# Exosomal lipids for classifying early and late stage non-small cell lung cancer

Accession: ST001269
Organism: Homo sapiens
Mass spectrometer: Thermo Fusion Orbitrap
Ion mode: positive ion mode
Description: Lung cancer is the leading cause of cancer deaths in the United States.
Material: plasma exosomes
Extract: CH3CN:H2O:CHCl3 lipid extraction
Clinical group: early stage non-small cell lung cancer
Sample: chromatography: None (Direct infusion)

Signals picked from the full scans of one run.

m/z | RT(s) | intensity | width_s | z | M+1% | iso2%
701.619 | 53 | 1.9e6 | 194 | - | - | -
468.441 | 53 | 1.2e6 | 194 | - | - | -
1057.916 | 53 | 1.0e6 | 75 | 1 | 76 | 28
437.193 | 53 | 8.9e5 | 194 | 1 | 31 | -
876.801 | 53 | 7.6e5 | 194 | 1 | 74 | -
593.489 | 53 | 7.6e5 | 188 | - | - | -
540.426 | 53 | 7.3e5 | 194 | 1 | 31 | -
1210.950 | 53 | 7.2e5 | 188 | 1 | 96 | 45
666.618 | 53 | 5.8e5 | 188 | - | - | -
441.413 | 53 | 5.1e5 | 194 | - | - | -
568.457 | 53 | 5.1e5 | 194 | - | - | -
458.384 | 53 | 4.9e5 | 194 | - | - | -
300.700 | 53 | 4.7e5 | 113 | - | - | -
760.585 | 53 | 4.6e5 | 194 | 1 | 62 | -
604.370 | 53 | 4.6e5 | 188 | - | - | -
850.786 | 53 | 4.5e5 | 194 | 1 | 55 | -
303.272 | 53 | 4.4e5 | 194 | - | - | -
1094.684 | 53 | 3.9e5 | 183 | - | - | -
786.600 | 53 | 3.9e5 | 188 | - | - | -
596.489 | 53 | 3.8e5 | 188 | - | - | -
759.573 | 53 | 3.7e5 | 156 | - | - | -
554.551 | 53 | 3.4e5 | 188 | - | - | -
508.436 | 53 | 3.4e5 | 194 | - | - | -
565.567 | 53 | 3.3e5 | 32 | - | - | -
1342.926 | 53 | 3.3e5 | 81 | - | - | -
617.356 | 53 | 3.0e5 | 188 | - | - | -
488.301 | 53 | 2.9e5 | 22 | - | - | -
902.817 | 53 | 2.9e5 | 188 | - | - | -
868.811 | 53 | 2.6e5 | 113 | - | - | -
782.570 | 53 | 2.6e5 | 27 | - | - | -
670.468 | 53 | 2.3e5 | 102 | - | - | -
519.320 | 53 | 2.3e5 | 32 | - | - | -
391.284 | 53 | 2.3e5 | 87 | - | - | -
486.415 | 53 | 2.1e5 | 32 | - | - | -
822.754 | 53 | 2.1e5 | 48 | - | - | -
548.504 | 58 | 2.5e7 | 194 | 1 | 37 | -
680.480 | 58 | 1.8e7 | 194 | 1 | 45 | 10
753.613 | 58 | 1.2e6 | 194 | 1 | 47 | -
365.105 | 58 | 9.4e5 | 43 | - | - | -
675.678 | 58 | 8.2e5 | 194 | 1 | 52 | -
290.296 | 58 | 6.1e5 | 32 | - | - | -
550.629 | 58 | 5.8e5 | 38 | - | - | -
848.770 | 58 | 5.3e5 | 194 | - | - | -
874.786 | 58 | 5.2e5 | 194 | 1 | 63 | -
346.222 | 58 | 4.8e5 | 194 | - | - | -
505.322 | 58 | 4.3e5 | 194 | - | - | -
414.358 | 58 | 4.0e5 | 194 | - | - | -
476.418 | 58 | 4.0e5 | 194 | - | - | -
440.358 | 58 | 3.8e5 | 194 | - | - | -
271.282 | 58 | 3.8e5 | 188 | - | - | -
1090.937 | 58 | 3.6e5 | 188 | 1 | 86 | -
699.406 | 58 | 3.6e5 | 188 | - | - | -
220.146 | 58 | 3.5e5 | 188 | - | - | -
360.150 | 58 | 2.9e5 | 22 | - | - | -
978.658 | 58 | 2.9e5 | 43 | - | - | -
474.233 | 58 | 2.7e5 | 188 | - | - | -
240.152 | 58 | 2.7e5 | 81 | - | - | -
465.286 | 58 | 2.7e5 | 75 | - | - | -
386.326 | 58 | 2.6e5 | 183 | - | - | -
362.759 | 58 | 2.5e5 | 54 | - | - | -
303.200 | 58 | 2.5e5 | 91 | - | - | -
858.482 | 58 | 2.4e5 | 97 | - | - | -
786.503 | 58 | 2.3e5 | 54 | - | - | -
516.332 | 58 | 1.9e5 | 32 | - | - | -
657.461 | 58 | 1.9e5 | 32 | - | - | -
686.439 | 64 | 6.9e5 | 140 | - | - | -
287.277 | 64 | 5.6e5 | 194 | - | - | -
337.235 | 64 | 5.5e5 | 113 | - | - | -
676.412 | 64 | 2.6e5 | 70 | - | - | -
361.327 | 64 | 2.6e5 | 75 | - | - | -
583.377 | 64 | 2.5e5 | 48 | - | - | -
355.368 | 64 | 2.4e5 | 81 | - | - | -
737.546 | 64 | 2.2e5 | 43 | - | - | -
618.297 | 64 | 2.1e5 | 86 | - | - | -
585.449 | 64 | 1.9e5 | 38 | - | - | -
569.454 | 69 | 1.1e6 | 194 | 1 | 44 | -
467.244 | 80 | 2.9e5 | 145 | - | - | -
458.223 | 80 | 2.0e5 | 81 | - | - | -
522.338 | 80 | 1.9e5 | 38 | - | - | -
305.157 | 85 | 2.8e6 | 22 | - | - | -
389.257 | 85 | 2.6e6 | 102 | - | - | -
565.362 | 85 | 1.9e6 | 188 | - | - | -
261.131 | 85 | 1.3e6 | 32 | - | - | -
474.291 | 85 | 1.1e6 | 188 | - | - | -
386.238 | 85 | 8.9e5 | 188 | - | - | -
282.191 | 85 | 5.9e5 | 194 | - | - | -
226.951 | 85 | 5.8e5 | 188 | - | - | -
484.384 | 85 | 5.5e5 | 194 | - | - | -
521.257 | 85 | 5.5e5 | 27 | - | - | -
542.354 | 85 | 5.1e5 | 194 | - | - | -
569.433 | 85 | 4.9e5 | 124 | - | - | -
744.510 | 85 | 4.8e5 | 194 | - | - | -
572.437 | 85 | 4.7e5 | 188 | - | - | -
454.301 | 85 | 4.6e5 | 194 | - | - | -
548.328 | 85 | 4.2e5 | 188 | - | - | -
586.380 | 85 | 4.0e5 | 188 | - | - | -
616.463 | 85 | 3.5e5 | 194 | - | - | -
326.217 | 85 | 3.3e5 | 167 | - | - | -
832.563 | 85 | 2.9e5 | 43 | - | - | -
592.354 | 85 | 2.7e5 | 65 | - | - | -
